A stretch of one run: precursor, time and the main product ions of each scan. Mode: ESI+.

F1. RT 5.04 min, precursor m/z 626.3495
| m/z | rel. int. |
|---|---|
| 133.086 | 33 |
| 203.064 | 27 |
| 269.938 | 24 |
| 290.926 | 22 |
| 292.919 | 22 |
| 331.949 | 23 |
| 351.964 | 23 |
| 352.960 | 26 |
| 396.966 | 26 |
| 415.972 | 23 |
| 416.970 | 51 |
| 454.985 | 23 |
| 455.990 | 23 |
| 458.983 | 22 |
| 476.988 | 45 |
| 477.986 | 36 |
| 478.991 | 38 |
| 480.071 | 22 |
| 540.041 | 25 |
| 541.005 | 211 |
| 542.014 | 58 |
| 559.013 | 77 |
| 560.015 | 46 |
| 623.030 | 999 |
| 623.136 | 27 |
| 623.348 | 33 |
| 624.031 | 363 |
| 626.346 | 214 |

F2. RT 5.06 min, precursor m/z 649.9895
| m/z | rel. int. |
|---|---|
| 138.036 | 85 |
| 191.088 | 67 |
| 212.096 | 67 |
| 216.094 | 72 |
| 221.141 | 91 |
| 230.142 | 79 |
| 300.167 | 73 |
| 338.704 | 72 |
| 357.194 | 70 |
| 359.001 | 71 |
| 384.879 | 72 |
| 413.852 | 70 |
| 420.286 | 76 |
| 426.523 | 78 |
| 427.864 | 86 |
| 449.483 | 67 |
| 458.064 | 68 |
| 460.786 | 80 |
| 512.724 | 69 |
| 528.325 | 85 |
| 541.235 | 114 |
| 576.866 | 71 |
| 580.229 | 67 |
| 622.030 | 94 |
| 625.866 | 84 |
| 637.365 | 73 |
| 648.106 | 85 |
| 648.356 | 999 |

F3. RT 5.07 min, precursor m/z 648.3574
| m/z | rel. int. |
|---|---|
| 144.072 | 56 |
| 174.070 | 59 |
| 188.096 | 63 |
| 213.106 | 63 |
| 214.978 | 53 |
| 215.106 | 46 |
| 227.109 | 77 |
| 243.109 | 46 |
| 262.120 | 48 |
| 290.960 | 46 |
| 297.147 | 49 |
| 331.175 | 59 |
| 357.221 | 53 |
| 364.133 | 51 |
| 373.835 | 46 |
| 376.951 | 46 |
| 384.231 | 46 |
| 386.333 | 52 |
| 410.974 | 50 |
| 411.035 | 53 |
| 424.863 | 49 |
| 448.404 | 50 |
| 471.243 | 49 |
| 586.230 | 50 |
| 610.839 | 49 |
| 645.343 | 50 |
| 645.849 | 99 |
| 648.361 | 999 |

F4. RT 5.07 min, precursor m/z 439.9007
| m/z | rel. int. |
|---|---|
| 133.085 | 362 |
| 139.055 | 368 |
| 144.080 | 362 |
| 145.020 | 373 |
| 166.089 | 333 |
| 188.104 | 425 |
| 205.012 | 316 |
| 207.051 | 488 |
| 222.867 | 408 |
| 233.071 | 632 |
| 236.930 | 344 |
| 262.136 | 522 |
| 268.121 | 356 |
| 275.970 | 333 |
| 292.990 | 339 |
| 293.133 | 431 |
| 306.831 | 368 |
| 310.944 | 316 |
| 334.989 | 350 |
| 337.112 | 321 |
| 341.229 | 494 |
| 370.162 | 356 |
| 375.203 | 321 |
| 391.911 | 333 |
| 393.098 | 362 |
| 437.892 | 999 |
| 438.232 | 390 |
| 439.900 | 448 |

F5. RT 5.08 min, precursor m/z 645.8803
| m/z | rel. int. |
|---|---|
| 102.072 | 202 |
| 129.106 | 162 |
| 133.083 | 202 |
| 144.078 | 210 |
| 177.111 | 332 |
| 186.125 | 205 |
| 277.960 | 173 |
| 278.116 | 162 |
| 298.955 | 189 |
| 301.143 | 162 |
| 343.386 | 183 |
| 357.235 | 239 |
| 388.256 | 165 |
| 441.402 | 194 |
| 457.770 | 186 |
| 490.400 | 170 |
| 511.252 | 170 |
| 515.766 | 162 |
| 526.292 | 183 |
| 531.909 | 165 |
| 550.763 | 165 |
| 557.049 | 167 |
| 561.950 | 189 |
| 604.816 | 178 |
| 609.828 | 170 |
| 622.326 | 191 |
| 626.259 | 191 |
| 644.006 | 999 |

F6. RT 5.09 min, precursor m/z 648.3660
| m/z | rel. int. |
|---|---|
| 102.070 | 94 |
| 110.073 | 77 |
| 124.079 | 78 |
| 131.067 | 76 |
| 133.085 | 140 |
| 146.091 | 83 |
| 150.068 | 93 |
| 157.090 | 86 |
| 158.098 | 69 |
| 179.122 | 78 |
| 187.147 | 119 |
| 187.981 | 72 |
| 199.130 | 87 |
| 277.102 | 88 |
| 297.847 | 72 |
| 301.147 | 74 |
| 320.927 | 70 |
| 332.227 | 84 |
| 333.163 | 75 |
| 353.218 | 75 |
| 400.157 | 80 |
| 411.225 | 72 |
| 557.294 | 92 |
| 559.245 | 72 |
| 622.019 | 100 |
| 645.858 | 77 |
| 646.360 | 117 |
| 648.362 | 999 |

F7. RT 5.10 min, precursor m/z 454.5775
| m/z | rel. int. |
|---|---|
| 110.066 | 310 |
| 130.066 | 442 |
| 133.979 | 316 |
| 139.031 | 394 |
| 144.070 | 558 |
| 145.014 | 358 |
| 145.094 | 305 |
| 174.073 | 379 |
| 177.116 | 321 |
| 188.101 | 373 |
| 196.081 | 363 |
| 207.044 | 321 |
| 208.087 | 352 |
| 218.094 | 300 |
| 228.109 | 316 |
| 233.074 | 452 |
| 236.946 | 326 |
| 323.227 | 599 |
| 324.957 | 326 |
| 338.016 | 347 |
| 356.769 | 379 |
| 357.201 | 316 |
| 365.932 | 310 |
| 406.075 | 400 |
| 434.186 | 310 |
| 437.226 | 305 |
| 452.899 | 999 |

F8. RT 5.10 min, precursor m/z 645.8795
| m/z | rel. int. |
|---|---|
| 102.063 | 143 |
| 124.079 | 137 |
| 133.082 | 129 |
| 144.082 | 120 |
| 146.096 | 116 |
| 153.111 | 118 |
| 155.097 | 120 |
| 166.095 | 147 |
| 187.144 | 127 |
| 188.104 | 123 |
| 193.069 | 116 |
| 244.972 | 135 |
| 326.653 | 145 |
| 345.677 | 116 |
| 361.222 | 123 |
| 382.715 | 127 |
| 388.438 | 161 |
| 398.252 | 170 |
| 472.138 | 118 |
| 480.905 | 125 |
| 487.939 | 118 |
| 503.269 | 121 |
| 504.976 | 120 |
| 528.884 | 121 |
| 541.471 | 141 |
| 620.386 | 141 |
| 644.006 | 999 |
| 644.126 | 125 |

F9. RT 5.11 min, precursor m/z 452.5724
| m/z | rel. int. |
|---|---|
| 110.068 | 407 |
| 135.103 | 407 |
| 138.029 | 496 |
| 144.077 | 427 |
| 177.111 | 689 |
| 181.074 | 538 |
| 187.027 | 427 |
| 218.100 | 407 |
| 233.068 | 847 |
| 238.969 | 572 |
| 244.156 | 441 |
| 274.144 | 538 |
| 277.098 | 675 |
| 278.096 | 434 |
| 310.969 | 544 |
| 314.905 | 441 |
| 315.148 | 407 |
| 323.237 | 999 |
| 326.915 | 427 |
| 331.686 | 393 |
| 341.233 | 972 |
| 359.231 | 606 |
| 401.468 | 482 |
| 404.224 | 586 |
| 437.892 | 475 |

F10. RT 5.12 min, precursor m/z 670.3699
| m/z | rel. int. |
|---|---|
| 120.050 | 73 |
| 124.085 | 101 |
| 130.066 | 68 |
| 133.084 | 74 |
| 146.060 | 79 |
| 177.108 | 74 |
| 185.124 | 83 |
| 201.062 | 74 |
| 265.167 | 133 |
| 281.168 | 74 |
| 292.925 | 100 |
| 393.994 | 74 |
| 422.852 | 68 |
| 435.269 | 80 |
| 446.173 | 79 |
| 474.259 | 118 |
| 504.913 | 68 |
| 505.253 | 77 |
| 508.847 | 69 |
| 510.744 | 69 |
| 590.957 | 94 |
| 622.017 | 256 |
| 623.023 | 166 |
| 641.300 | 86 |
| 664.001 | 72 |
| 667.353 | 93 |
| 667.880 | 88 |
| 670.369 | 999 |

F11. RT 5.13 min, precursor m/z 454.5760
| m/z | rel. int. |
|---|---|
| 102.069 | 757 |
| 147.040 | 694 |
| 174.069 | 694 |
| 175.083 | 705 |
| 213.167 | 652 |
| 258.018 | 715 |
| 285.130 | 652 |
| 287.919 | 631 |
| 288.176 | 757 |
| 295.202 | 631 |
| 297.899 | 599 |
| 306.120 | 631 |
| 307.836 | 673 |
| 323.907 | 631 |
| 325.862 | 757 |
| 329.942 | 599 |
| 359.186 | 705 |
| 367.326 | 684 |
| 384.973 | 999 |
| 393.876 | 631 |
| 437.884 | 610 |
| 452.853 | 631 |
| 452.907 | 684 |

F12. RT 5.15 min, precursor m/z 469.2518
| m/z | rel. int. |
|---|---|
| 121.043 | 145 |
| 129.042 | 160 |
| 135.048 | 185 |
| 139.034 | 145 |
| 144.073 | 145 |
| 161.068 | 148 |
| 177.117 | 176 |
| 182.064 | 192 |
| 188.104 | 178 |
| 189.044 | 155 |
| 196.089 | 188 |
| 198.897 | 181 |
| 215.051 | 209 |
| 216.906 | 145 |
| 221.896 | 145 |
| 222.953 | 145 |
| 232.127 | 176 |
| 233.066 | 286 |
| 234.057 | 145 |
| 257.098 | 164 |
| 259.082 | 145 |
| 279.093 | 188 |
| 331.164 | 148 |
| 362.854 | 183 |
| 467.246 | 999 |
| 469.251 | 699 |

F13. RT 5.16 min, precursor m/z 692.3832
| m/z | rel. int. |
|---|---|
| 133.088 | 197 |
| 152.105 | 78 |
| 166.087 | 156 |
| 177.116 | 93 |
| 188.099 | 76 |
| 244.010 | 75 |
| 321.173 | 80 |
| 329.898 | 75 |
| 341.177 | 76 |
| 375.180 | 75 |
| 380.219 | 73 |
| 393.990 | 78 |
| 399.111 | 78 |
| 428.799 | 76 |
| 436.985 | 77 |
| 477.988 | 89 |
| 478.022 | 99 |
| 518.047 | 79 |
| 540.008 | 331 |
| 541.008 | 163 |
| 582.026 | 98 |
| 597.633 | 78 |
| 600.356 | 78 |
| 602.020 | 242 |
| 650.498 | 115 |
| 658.321 | 86 |
| 689.896 | 75 |
| 692.383 | 999 |

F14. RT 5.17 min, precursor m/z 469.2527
| m/z | rel. int. |
|---|---|
| 102.064 | 700 |
| 133.087 | 837 |
| 145.015 | 304 |
| 146.096 | 314 |
| 167.094 | 330 |
| 177.108 | 512 |
| 182.058 | 593 |
| 188.099 | 360 |
| 190.116 | 340 |
| 193.033 | 330 |
| 200.937 | 304 |
| 218.100 | 330 |
| 233.090 | 335 |
| 251.079 | 320 |
| 258.888 | 309 |
| 311.383 | 325 |
| 325.201 | 355 |
| 334.829 | 330 |
| 340.215 | 350 |
| 345.303 | 335 |
| 349.165 | 309 |
| 385.140 | 330 |
| 394.192 | 320 |
| 431.159 | 314 |
| 449.741 | 320 |
| 467.244 | 908 |
| 467.572 | 538 |
| 469.249 | 999 |

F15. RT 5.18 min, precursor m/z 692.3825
| m/z | rel. int. |
|---|---|
| 120.081 | 156 |
| 129.100 | 270 |
| 133.085 | 234 |
| 141.102 | 140 |
| 179.132 | 145 |
| 189.104 | 267 |
| 283.173 | 142 |
| 380.732 | 140 |
| 394.884 | 173 |
| 407.400 | 151 |
| 436.973 | 140 |
| 438.393 | 142 |
| 455.262 | 142 |
| 456.286 | 164 |
| 520.008 | 158 |
| 521.268 | 153 |
| 540.000 | 602 |
| 582.022 | 241 |
| 602.022 | 337 |
| 615.992 | 173 |
| 622.018 | 142 |
| 639.964 | 197 |
| 649.471 | 156 |
| 649.991 | 302 |
| 659.485 | 156 |
| 668.001 | 232 |
| 668.983 | 204 |
| 692.383 | 999 |

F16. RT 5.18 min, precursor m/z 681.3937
| m/z | rel. int. |
|---|---|
| 120.078 | 150 |
| 133.089 | 218 |
| 144.077 | 152 |
| 166.088 | 220 |
| 177.108 | 200 |
| 191.113 | 139 |
| 212.143 | 133 |
| 221.131 | 165 |
| 244.156 | 144 |
| 267.141 | 133 |
| 347.170 | 150 |
| 360.153 | 165 |
| 393.979 | 137 |
| 416.967 | 144 |
| 478.142 | 152 |
| 478.729 | 150 |
| 490.237 | 144 |
| 499.272 | 161 |
| 514.321 | 155 |
| 545.317 | 141 |
| 551.707 | 139 |
| 551.778 | 144 |
| 557.571 | 137 |
| 559.245 | 135 |
| 621.956 | 165 |
| 622.025 | 999 |
| 623.043 | 344 |
| 624.065 | 150 |

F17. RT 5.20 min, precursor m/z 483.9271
| m/z | rel. int. |
|---|---|
| 100.997 | 330 |
| 125.036 | 375 |
| 130.084 | 330 |
| 133.087 | 842 |
| 141.102 | 385 |
| 142.995 | 330 |
| 144.077 | 340 |
| 177.113 | 325 |
| 188.099 | 335 |
| 189.041 | 325 |
| 243.091 | 355 |
| 244.928 | 340 |
| 259.113 | 487 |
| 277.093 | 451 |
| 318.169 | 385 |
| 340.163 | 335 |
| 342.944 | 335 |
| 347.169 | 335 |
| 386.904 | 340 |
| 399.182 | 365 |
| 401.177 | 472 |
| 407.083 | 446 |
| 408.006 | 330 |
| 453.187 | 345 |
| 481.263 | 436 |
| 481.918 | 999 |
| 482.254 | 882 |
| 483.932 | 852 |

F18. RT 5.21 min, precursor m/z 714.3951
| m/z | rel. int. |
|---|---|
| 122.063 | 83 |
| 130.071 | 76 |
| 133.086 | 138 |
| 144.080 | 104 |
| 149.099 | 81 |
| 155.081 | 79 |
| 163.990 | 77 |
| 217.128 | 87 |
| 221.144 | 92 |
| 229.099 | 83 |
| 230.106 | 80 |
| 285.268 | 85 |
| 320.157 | 80 |
| 373.903 | 76 |
| 399.182 | 76 |
| 403.093 | 77 |
| 468.706 | 84 |
| 486.226 | 98 |
| 510.217 | 83 |
| 525.256 | 81 |
| 546.354 | 80 |
| 557.942 | 83 |
| 558.497 | 84 |
| 614.368 | 88 |
| 622.001 | 89 |
| 622.037 | 175 |
| 694.010 | 79 |
| 714.394 | 999 |

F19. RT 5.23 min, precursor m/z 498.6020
| m/z | rel. int. |
|---|---|
| 111.041 | 115 |
| 134.089 | 112 |
| 138.028 | 113 |
| 139.028 | 196 |
| 144.077 | 117 |
| 173.061 | 113 |
| 177.112 | 211 |
| 182.059 | 109 |
| 186.095 | 109 |
| 207.054 | 148 |
| 233.077 | 110 |
| 240.112 | 126 |
| 248.925 | 109 |
| 250.119 | 117 |
| 262.133 | 129 |
| 315.169 | 107 |
| 343.257 | 115 |
| 427.078 | 112 |
| 438.759 | 118 |
| 482.258 | 109 |
| 483.251 | 121 |
| 496.593 | 431 |
| 496.930 | 305 |
| 498.599 | 999 |

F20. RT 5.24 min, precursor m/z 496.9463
| m/z | rel. int. |
|---|---|
| 120.079 | 314 |
| 133.085 | 540 |
| 144.074 | 999 |
| 146.060 | 324 |
| 155.080 | 356 |
| 160.041 | 324 |
| 163.031 | 310 |
| 166.090 | 314 |
| 177.114 | 540 |
| 184.067 | 333 |
| 189.044 | 511 |
| 221.135 | 643 |
| 233.069 | 507 |
| 277.094 | 375 |
| 284.139 | 300 |
| 298.672 | 314 |
| 321.120 | 328 |
| 339.367 | 343 |
| 348.160 | 310 |
| 353.663 | 356 |
| 373.193 | 314 |
| 421.858 | 319 |
| 422.676 | 314 |
| 446.837 | 343 |
| 453.205 | 413 |

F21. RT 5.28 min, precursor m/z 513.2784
| m/z | rel. int. |
|---|---|
| 111.044 | 245 |
| 115.028 | 245 |
| 131.049 | 239 |
| 133.088 | 449 |
| 139.026 | 225 |
| 144.076 | 401 |
| 145.016 | 315 |
| 145.051 | 263 |
| 160.039 | 228 |
| 177.111 | 422 |
| 188.104 | 232 |
| 189.045 | 346 |
| 210.122 | 273 |
| 227.100 | 225 |
| 233.069 | 321 |
| 252.090 | 249 |
| 302.862 | 249 |
| 326.764 | 232 |
| 355.214 | 239 |
| 365.429 | 283 |
| 373.693 | 294 |
| 424.007 | 239 |
| 433.088 | 235 |
| 511.277 | 709 |
| 511.607 | 567 |
| 513.279 | 999 |

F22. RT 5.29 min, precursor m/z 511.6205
| m/z | rel. int. |
|---|---|
| 131.062 | 336 |
| 133.085 | 619 |
| 138.038 | 297 |
| 139.034 | 297 |
| 144.078 | 999 |
| 159.098 | 318 |
| 166.091 | 388 |
| 174.069 | 436 |
| 175.092 | 314 |
| 177.111 | 471 |
| 189.104 | 332 |
| 192.094 | 310 |
| 196.085 | 371 |
| 197.083 | 305 |
| 288.899 | 366 |
| 321.126 | 632 |
| 336.886 | 314 |
| 341.236 | 297 |
| 365.163 | 454 |
| 490.259 | 310 |
| 497.277 | 297 |

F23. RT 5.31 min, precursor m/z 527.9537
| m/z | rel. int. |
|---|---|
| 131.056 | 101 |
| 134.089 | 143 |
| 139.035 | 114 |
| 146.072 | 103 |
| 166.091 | 103 |
| 177.111 | 171 |
| 210.115 | 182 |
| 233.068 | 167 |
| 254.133 | 101 |
| 259.087 | 138 |
| 265.167 | 145 |
| 277.098 | 104 |
| 305.146 | 133 |
| 309.188 | 106 |
| 309.367 | 103 |
| 337.683 | 96 |
| 349.982 | 114 |
| 405.209 | 96 |
| 449.235 | 104 |
| 511.266 | 108 |
| 525.947 | 451 |
| 526.284 | 371 |
| 527.954 | 999 |

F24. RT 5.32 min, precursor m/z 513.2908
| m/z | rel. int. |
|---|---|
| 102.068 | 694 |
| 117.060 | 260 |
| 124.081 | 524 |
| 126.093 | 264 |
| 133.085 | 999 |
| 144.076 | 701 |
| 146.098 | 256 |
| 147.038 | 275 |
| 177.112 | 731 |
| 189.036 | 245 |
| 190.119 | 268 |
| 221.138 | 237 |
| 284.138 | 301 |
| 300.757 | 252 |
| 304.156 | 245 |
| 348.056 | 237 |
| 375.204 | 256 |
| 408.123 | 249 |
| 447.195 | 264 |
| 470.237 | 237 |
| 496.589 | 256 |
| 496.597 | 249 |
| 511.276 | 833 |
| 511.607 | 652 |

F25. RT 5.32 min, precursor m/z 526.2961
| m/z | rel. int. |
|---|---|
| 108.046 | 455 |
| 111.041 | 489 |
| 144.075 | 475 |
| 146.098 | 469 |
| 160.042 | 455 |
| 161.042 | 448 |
| 175.096 | 544 |
| 177.112 | 648 |
| 183.085 | 999 |
| 199.071 | 517 |
| 221.134 | 765 |
| 232.127 | 592 |
| 256.094 | 469 |
| 277.095 | 661 |
| 335.171 | 517 |
| 346.925 | 503 |
| 374.182 | 462 |
| 405.209 | 544 |
| 447.225 | 496 |
| 454.193 | 689 |
| 468.241 | 510 |
| 511.598 | 503 |
| 511.941 | 524 |

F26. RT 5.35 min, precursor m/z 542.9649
| m/z | rel. int. |
|---|---|
| 129.099 | 182 |
| 133.084 | 414 |
| 139.027 | 184 |
| 140.066 | 203 |
| 144.077 | 216 |
| 152.145 | 182 |
| 166.089 | 195 |
| 177.110 | 366 |
| 188.098 | 192 |
| 210.118 | 524 |
| 218.100 | 179 |
| 233.069 | 406 |
| 277.095 | 235 |
| 277.178 | 182 |
| 348.361 | 182 |
| 365.151 | 272 |
| 369.178 | 214 |
| 412.093 | 184 |
| 415.031 | 200 |
| 423.227 | 176 |
| 427.259 | 187 |
| 525.968 | 206 |
| 535.071 | 182 |
| 540.627 | 838 |
| 540.959 | 542 |
| 541.297 | 315 |
| 542.959 | 999 |

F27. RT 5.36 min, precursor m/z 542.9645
| m/z | rel. int. |
|---|---|
| 102.066 | 251 |
| 133.083 | 803 |
| 144.076 | 440 |
| 146.097 | 513 |
| 147.098 | 237 |
| 161.052 | 265 |
| 167.091 | 265 |
| 174.060 | 248 |
| 177.116 | 601 |
| 218.107 | 244 |
| 228.107 | 258 |
| 240.118 | 276 |
| 243.123 | 234 |
| 246.125 | 269 |
| 316.974 | 244 |
| 321.208 | 237 |
| 331.174 | 244 |
| 377.446 | 248 |
| 428.914 | 258 |
| 462.873 | 234 |
| 526.299 | 283 |
| 533.985 | 234 |
| 540.621 | 796 |
| 540.955 | 667 |
| 541.295 | 377 |
| 542.964 | 999 |

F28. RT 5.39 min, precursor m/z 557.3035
| m/z | rel. int. |
|---|---|
| 120.081 | 152 |
| 128.070 | 106 |
| 129.067 | 115 |
| 129.100 | 120 |
| 133.087 | 275 |
| 139.034 | 124 |
| 142.030 | 117 |
| 167.089 | 104 |
| 177.110 | 356 |
| 196.088 | 120 |
| 254.164 | 101 |
| 265.172 | 101 |
| 313.878 | 107 |
| 325.190 | 140 |
| 331.172 | 129 |
| 340.057 | 109 |
| 347.374 | 112 |
| 375.190 | 137 |
| 384.980 | 104 |
| 406.217 | 104 |
| 483.759 | 104 |
| 512.909 | 103 |
| 524.586 | 107 |
| 538.913 | 109 |
| 550.633 | 107 |
| 555.299 | 355 |
| 555.633 | 425 |
| 557.302 | 999 |

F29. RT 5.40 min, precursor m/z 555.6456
| m/z | rel. int. |
|---|---|
| 111.073 | 461 |
| 120.086 | 285 |
| 124.080 | 480 |
| 131.059 | 285 |
| 133.085 | 999 |
| 137.063 | 293 |
| 144.075 | 519 |
| 146.072 | 263 |
| 166.085 | 315 |
| 174.077 | 256 |
| 177.113 | 527 |
| 193.963 | 267 |
| 218.094 | 282 |
| 221.148 | 490 |
| 229.129 | 293 |
| 233.068 | 388 |
| 268.102 | 278 |
| 331.168 | 300 |
| 398.972 | 278 |
| 438.237 | 388 |
| 449.146 | 351 |
| 457.843 | 267 |
| 470.971 | 260 |
| 540.624 | 263 |

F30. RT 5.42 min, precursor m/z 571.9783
| m/z | rel. int. |
|---|---|
| 102.096 | 75 |
| 110.072 | 102 |
| 133.087 | 69 |
| 139.033 | 72 |
| 144.077 | 94 |
| 166.090 | 123 |
| 179.159 | 68 |
| 206.771 | 68 |
| 221.145 | 89 |
| 232.121 | 80 |
| 315.154 | 77 |
| 320.150 | 70 |
| 333.665 | 71 |
| 340.207 | 106 |
| 439.497 | 71 |
| 452.108 | 71 |
| 549.564 | 70 |
| 569.977 | 176 |
| 570.309 | 329 |
| 571.980 | 999 |

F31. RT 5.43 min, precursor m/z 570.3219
| m/z | rel. int. |
|---|---|
| 102.067 | 438 |
| 124.081 | 410 |
| 133.088 | 898 |
| 136.049 | 393 |
| 144.076 | 999 |
| 162.983 | 399 |
| 166.087 | 533 |
| 168.096 | 488 |
| 175.096 | 466 |
| 177.109 | 881 |
| 221.141 | 595 |
| 227.096 | 427 |
| 232.130 | 399 |
| 233.079 | 387 |
| 240.112 | 427 |
| 277.097 | 415 |
| 306.148 | 443 |
| 427.992 | 483 |
| 429.153 | 387 |
| 463.246 | 477 |
| 555.301 | 404 |
| 555.974 | 427 |
| 560.243 | 393 |

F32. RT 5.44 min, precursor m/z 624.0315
| m/z | rel. int. |
|---|---|
| 393.969 | 26 |
| 455.985 | 23 |
| 475.991 | 27 |
| 477.988 | 53 |
| 540.005 | 110 |
| 558.014 | 31 |
| 622.029 | 999 |
| 624.032 | 22 |

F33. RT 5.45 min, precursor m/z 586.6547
| m/z | rel. int. |
|---|---|
| 111.041 | 69 |
| 132.857 | 67 |
| 133.084 | 199 |
| 137.045 | 72 |
| 144.078 | 156 |
| 159.043 | 77 |
| 166.089 | 109 |
| 177.112 | 147 |
| 210.116 | 161 |
| 232.126 | 93 |
| 255.146 | 72 |
| 277.096 | 94 |
| 284.126 | 68 |
| 424.507 | 68 |
| 449.289 | 71 |
| 455.982 | 82 |
| 500.861 | 79 |
| 541.295 | 72 |
| 544.917 | 77 |
| 555.979 | 69 |
| 558.011 | 162 |
| 561.280 | 69 |
| 570.626 | 68 |
| 584.646 | 336 |
| 584.986 | 369 |
| 586.653 | 999 |

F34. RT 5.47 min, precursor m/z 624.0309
| m/z | rel. int. |
|---|---|
| 393.970 | 24 |
| 413.978 | 21 |
| 455.989 | 29 |
| 475.991 | 25 |
| 477.988 | 49 |
| 540.004 | 125 |
| 558.017 | 42 |
| 622.028 | 999 |
| 624.031 | 28 |

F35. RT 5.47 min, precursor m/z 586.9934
| m/z | rel. int. |
|---|---|
| 102.069 | 312 |
| 124.080 | 173 |
| 129.105 | 258 |
| 133.085 | 809 |
| 140.028 | 286 |
| 143.073 | 168 |
| 144.077 | 424 |
| 153.084 | 170 |
| 163.089 | 187 |
| 166.087 | 646 |
| 168.110 | 182 |
| 177.113 | 249 |
| 178.121 | 168 |
| 188.102 | 353 |
| 210.110 | 168 |
| 221.139 | 239 |
| 243.118 | 234 |
| 303.133 | 180 |
| 419.217 | 178 |
| 431.048 | 173 |
| 433.220 | 182 |
| 475.977 | 196 |
| 479.254 | 192 |
| 558.018 | 372 |
| 584.656 | 438 |
| 584.985 | 821 |
| 585.320 | 279 |
| 586.991 | 999 |

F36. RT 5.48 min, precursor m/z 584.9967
| m/z | rel. int. |
|---|---|
| 102.068 | 175 |
| 117.090 | 253 |
| 124.079 | 321 |
| 129.042 | 179 |
| 133.087 | 999 |
| 144.074 | 570 |
| 146.092 | 257 |
| 153.084 | 168 |
| 155.100 | 402 |
| 166.088 | 365 |
| 168.106 | 165 |
| 177.111 | 562 |
| 188.104 | 264 |
| 221.138 | 223 |
| 235.104 | 181 |
| 264.146 | 223 |
| 266.871 | 223 |
| 333.181 | 175 |
| 341.082 | 170 |
| 373.947 | 225 |
| 393.206 | 257 |
| 393.979 | 202 |
| 440.274 | 191 |
| 478.856 | 188 |
| 495.800 | 175 |
| 558.017 | 503 |
| 558.262 | 175 |
| 570.309 | 289 |

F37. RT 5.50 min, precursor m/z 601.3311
| m/z | rel. int. |
|---|---|
| 117.092 | 137 |
| 122.071 | 95 |
| 124.079 | 137 |
| 129.099 | 87 |
| 133.085 | 492 |
| 144.075 | 333 |
| 153.076 | 91 |
| 174.075 | 107 |
| 177.111 | 372 |
| 178.119 | 100 |
| 188.106 | 90 |
| 204.070 | 95 |
| 210.118 | 113 |
| 221.135 | 145 |
| 233.044 | 87 |
| 243.148 | 90 |
| 265.164 | 121 |
| 276.152 | 103 |
| 282.956 | 86 |
| 298.906 | 92 |
| 339.180 | 87 |
| 339.745 | 91 |
| 389.877 | 91 |
| 558.017 | 86 |
| 599.323 | 251 |
| 599.659 | 458 |
| 601.333 | 999 |

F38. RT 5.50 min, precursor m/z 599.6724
| m/z | rel. int. |
|---|---|
| 102.064 | 376 |
| 129.100 | 416 |
| 131.067 | 317 |
| 133.087 | 999 |
| 134.085 | 438 |
| 138.027 | 452 |
| 144.074 | 521 |
| 155.101 | 503 |
| 166.087 | 449 |
| 177.113 | 492 |
| 188.103 | 598 |
| 196.079 | 270 |
| 221.136 | 697 |
| 265.159 | 266 |
| 340.810 | 292 |
| 349.176 | 609 |
| 371.143 | 376 |
| 393.260 | 262 |
| 437.215 | 266 |
| 471.229 | 317 |
| 507.262 | 277 |
| 541.203 | 270 |
| 541.235 | 314 |
| 585.652 | 273 |
| 597.438 | 284 |

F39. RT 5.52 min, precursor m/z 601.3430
| m/z | rel. int. |
|---|---|
| 102.066 | 543 |
| 111.046 | 257 |
| 111.071 | 211 |
| 124.078 | 274 |
| 133.086 | 999 |
| 143.057 | 199 |
| 144.077 | 511 |
| 146.096 | 358 |
| 149.082 | 222 |
| 166.090 | 632 |
| 168.108 | 332 |
| 177.114 | 543 |
| 188.103 | 277 |
| 191.768 | 234 |
| 210.111 | 202 |
| 221.138 | 430 |
| 319.188 | 196 |
| 356.224 | 208 |
| 432.321 | 196 |
| 437.246 | 346 |
| 449.720 | 199 |
| 479.238 | 211 |
| 481.269 | 248 |
| 531.785 | 242 |
| 567.166 | 205 |
| 581.800 | 196 |
| 599.331 | 592 |
| 599.652 | 517 |

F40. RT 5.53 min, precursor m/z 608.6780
| m/z | rel. int. |
|---|---|
| 102.065 | 128 |
| 111.069 | 119 |
| 117.090 | 200 |
| 122.061 | 146 |
| 124.081 | 625 |
| 133.086 | 999 |
| 143.066 | 125 |
| 144.076 | 699 |
| 155.098 | 251 |
| 166.088 | 341 |
| 177.110 | 876 |
| 188.100 | 229 |
| 190.121 | 119 |
| 196.084 | 130 |
| 199.125 | 211 |
| 221.137 | 334 |
| 235.786 | 132 |
| 254.133 | 123 |
| 256.008 | 123 |
| 283.171 | 121 |
| 384.430 | 139 |
| 437.250 | 123 |
| 441.766 | 128 |
| 518.618 | 121 |
| 523.258 | 143 |
| 591.964 | 132 |
| 594.955 | 126 |
| 605.962 | 161 |

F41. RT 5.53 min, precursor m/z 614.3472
| m/z | rel. int. |
|---|---|
| 113.115 | 178 |
| 124.080 | 254 |
| 131.056 | 338 |
| 133.086 | 999 |
| 144.076 | 392 |
| 155.102 | 180 |
| 163.044 | 187 |
| 166.091 | 493 |
| 168.103 | 183 |
| 168.119 | 180 |
| 173.126 | 212 |
| 177.112 | 447 |
| 188.103 | 276 |
| 196.089 | 185 |
| 221.139 | 397 |
| 233.074 | 252 |
| 391.188 | 254 |
| 453.120 | 195 |
| 515.278 | 190 |
| 557.289 | 183 |
| 569.308 | 313 |
| 599.641 | 200 |
| 601.331 | 239 |

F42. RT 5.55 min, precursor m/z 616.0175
| m/z | rel. int. |
|---|---|
| 102.067 | 189 |
| 117.089 | 311 |
| 120.024 | 137 |
| 124.079 | 347 |
| 133.086 | 999 |
| 138.073 | 135 |
| 144.076 | 408 |
| 149.089 | 135 |
| 155.096 | 408 |
| 166.092 | 300 |
| 168.107 | 167 |
| 177.113 | 908 |
| 188.102 | 141 |
| 203.082 | 145 |
| 221.138 | 191 |
| 240.104 | 180 |
| 262.130 | 139 |
| 393.205 | 176 |
| 393.746 | 148 |
| 408.368 | 154 |
| 438.213 | 148 |
| 465.463 | 145 |
| 477.267 | 169 |
| 567.306 | 172 |
| 569.320 | 167 |
| 614.003 | 208 |
| 614.331 | 328 |
| 616.011 | 879 |

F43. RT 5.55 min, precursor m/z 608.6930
| m/z | rel. int. |
|---|---|
| 102.067 | 288 |
| 124.081 | 165 |
| 131.101 | 183 |
| 133.085 | 999 |
| 139.053 | 145 |
| 144.077 | 508 |
| 146.088 | 167 |
| 155.100 | 161 |
| 159.101 | 143 |
| 168.110 | 156 |
| 174.072 | 156 |
| 175.083 | 167 |
| 177.110 | 704 |
| 188.102 | 143 |
| 195.084 | 154 |
| 218.086 | 143 |
| 233.120 | 143 |
| 243.134 | 147 |
| 249.104 | 143 |
| 251.057 | 174 |
| 331.172 | 209 |
| 387.182 | 172 |
| 397.213 | 150 |
| 402.194 | 143 |
| 489.167 | 154 |
| 494.410 | 172 |
| 520.323 | 163 |
| 533.448 | 145 |

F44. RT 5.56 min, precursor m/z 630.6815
| m/z | rel. int. |
|---|---|
| 102.068 | 81 |
| 124.078 | 85 |
| 133.087 | 290 |
| 140.038 | 69 |
| 144.076 | 91 |
| 155.100 | 90 |
| 160.046 | 82 |
| 166.087 | 173 |
| 177.112 | 200 |
| 178.118 | 100 |
| 191.777 | 66 |
| 207.044 | 87 |
| 210.125 | 65 |
| 221.140 | 65 |
| 225.944 | 67 |
| 259.141 | 66 |
| 265.167 | 91 |
| 394.217 | 97 |
| 439.226 | 65 |
| 465.772 | 68 |
| 467.216 | 67 |
| 525.270 | 71 |
| 573.306 | 71 |
| 614.511 | 67 |
| 624.339 | 66 |
| 628.666 | 342 |
| 629.004 | 195 |
| 630.682 | 999 |

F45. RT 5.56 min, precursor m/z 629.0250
| m/z | rel. int. |
|---|---|
| 102.068 | 346 |
| 111.044 | 217 |
| 133.083 | 619 |
| 137.052 | 236 |
| 140.028 | 211 |
| 144.079 | 723 |
| 166.088 | 340 |
| 175.091 | 197 |
| 177.111 | 999 |
| 178.118 | 200 |
| 188.103 | 253 |
| 190.118 | 203 |
| 199.092 | 304 |
| 206.061 | 222 |
| 220.124 | 205 |
| 229.123 | 250 |
| 284.176 | 211 |
| 375.204 | 335 |
| 430.271 | 205 |
| 437.239 | 279 |
| 481.265 | 312 |
| 490.034 | 203 |
| 512.260 | 205 |
| 627.494 | 262 |
| 629.020 | 281 |

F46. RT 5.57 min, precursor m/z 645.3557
| m/z | rel. int. |
|---|---|
| 102.068 | 49 |
| 124.077 | 57 |
| 133.085 | 65 |
| 136.080 | 77 |
| 138.031 | 82 |
| 144.076 | 105 |
| 152.066 | 54 |
| 166.092 | 87 |
| 177.108 | 69 |
| 188.103 | 89 |
| 199.122 | 50 |
| 205.069 | 50 |
| 210.111 | 50 |
| 221.140 | 74 |
| 228.966 | 51 |
| 232.123 | 76 |
| 243.119 | 112 |
| 280.115 | 49 |
| 323.105 | 53 |
| 339.213 | 68 |
| 463.247 | 49 |
| 526.009 | 50 |
| 569.304 | 60 |
| 602.022 | 73 |
| 643.351 | 158 |
| 643.694 | 95 |
| 645.354 | 999 |

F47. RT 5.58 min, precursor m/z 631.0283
| m/z | rel. int. |
|---|---|
| 102.066 | 360 |
| 115.078 | 200 |
| 124.078 | 408 |
| 133.084 | 999 |
| 144.076 | 675 |
| 146.090 | 276 |
| 177.113 | 386 |
| 183.056 | 191 |
| 188.102 | 624 |
| 206.780 | 228 |
| 221.136 | 253 |
| 237.131 | 307 |
| 245.199 | 194 |
| 284.189 | 191 |
| 303.160 | 205 |
| 393.212 | 214 |
| 401.196 | 200 |
| 424.257 | 228 |
| 436.349 | 203 |
| 445.220 | 222 |
| 481.256 | 231 |
| 507.268 | 234 |
| 613.345 | 250 |
| 622.020 | 217 |
| 628.681 | 267 |
| 629.007 | 369 |
| 629.325 | 377 |

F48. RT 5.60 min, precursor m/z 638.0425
| m/z | rel. int. |
|---|---|
| 102.066 | 558 |
| 117.090 | 203 |
| 124.079 | 677 |
| 133.086 | 999 |
| 134.087 | 181 |
| 144.074 | 647 |
| 146.072 | 206 |
| 146.093 | 368 |
| 149.060 | 187 |
| 152.066 | 233 |
| 166.088 | 466 |
| 174.070 | 181 |
| 177.111 | 639 |
| 196.014 | 222 |
| 221.140 | 447 |
| 226.192 | 190 |
| 227.079 | 187 |
| 232.124 | 179 |
| 297.988 | 195 |
| 371.872 | 200 |
| 394.338 | 179 |
| 463.230 | 206 |
| 472.752 | 190 |
| 478.886 | 179 |
| 560.291 | 181 |
| 602.022 | 671 |
| 609.313 | 195 |
| 621.636 | 179 |

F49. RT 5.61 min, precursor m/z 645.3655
| m/z | rel. int. |
|---|---|
| 102.067 | 269 |
| 113.034 | 146 |
| 133.086 | 796 |
| 144.078 | 346 |
| 146.093 | 405 |
| 151.059 | 166 |
| 155.101 | 367 |
| 157.084 | 160 |
| 159.090 | 168 |
| 166.091 | 290 |
| 168.105 | 241 |
| 177.113 | 527 |
| 183.059 | 146 |
| 212.134 | 154 |
| 221.139 | 274 |
| 235.786 | 148 |
| 265.169 | 148 |
| 296.081 | 148 |
| 310.194 | 144 |
| 320.171 | 146 |
| 327.866 | 154 |
| 437.243 | 296 |
| 461.237 | 142 |
| 569.305 | 164 |
| 602.018 | 174 |
| 643.357 | 409 |
| 643.675 | 415 |
| 645.360 | 999 |

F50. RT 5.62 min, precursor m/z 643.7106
| m/z | rel. int. |
|---|---|
| 129.101 | 187 |
| 133.085 | 999 |
| 144.077 | 479 |
| 166.816 | 194 |
| 177.114 | 364 |
| 178.111 | 164 |
| 188.102 | 217 |
| 189.110 | 204 |
| 191.768 | 189 |
| 193.080 | 167 |
| 199.122 | 164 |
| 221.138 | 237 |
| 254.930 | 244 |
| 360.432 | 167 |
| 430.763 | 164 |
| 459.744 | 164 |
| 470.755 | 172 |
| 473.198 | 179 |
| 483.262 | 229 |
| 516.603 | 167 |
| 532.235 | 249 |
| 581.325 | 172 |
| 582.027 | 172 |
| 602.016 | 311 |
| 617.978 | 184 |
| 622.036 | 247 |
| 639.965 | 207 |

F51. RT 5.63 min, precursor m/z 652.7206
| m/z | rel. int. |
|---|---|
| 110.073 | 196 |
| 124.081 | 367 |
| 129.103 | 423 |
| 130.107 | 127 |
| 133.084 | 999 |
| 136.071 | 167 |
| 137.063 | 234 |
| 144.076 | 443 |
| 166.093 | 145 |
| 177.112 | 363 |
| 187.140 | 182 |
| 199.123 | 131 |
| 221.141 | 223 |
| 229.117 | 136 |
| 244.092 | 127 |
| 326.160 | 127 |
| 348.677 | 164 |
| 350.705 | 142 |
| 409.153 | 129 |
| 437.701 | 127 |
| 440.967 | 129 |
| 515.273 | 169 |
| 553.289 | 129 |
| 578.306 | 127 |
| 602.684 | 133 |
| 622.019 | 145 |
| 629.681 | 145 |
| 639.339 | 153 |

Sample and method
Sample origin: Homo sapiens
Acquired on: maXis
Study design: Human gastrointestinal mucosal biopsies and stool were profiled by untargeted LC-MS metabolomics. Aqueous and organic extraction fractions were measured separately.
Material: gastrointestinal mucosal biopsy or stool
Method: aqueous extract, maXis
Dataset: Human dataset
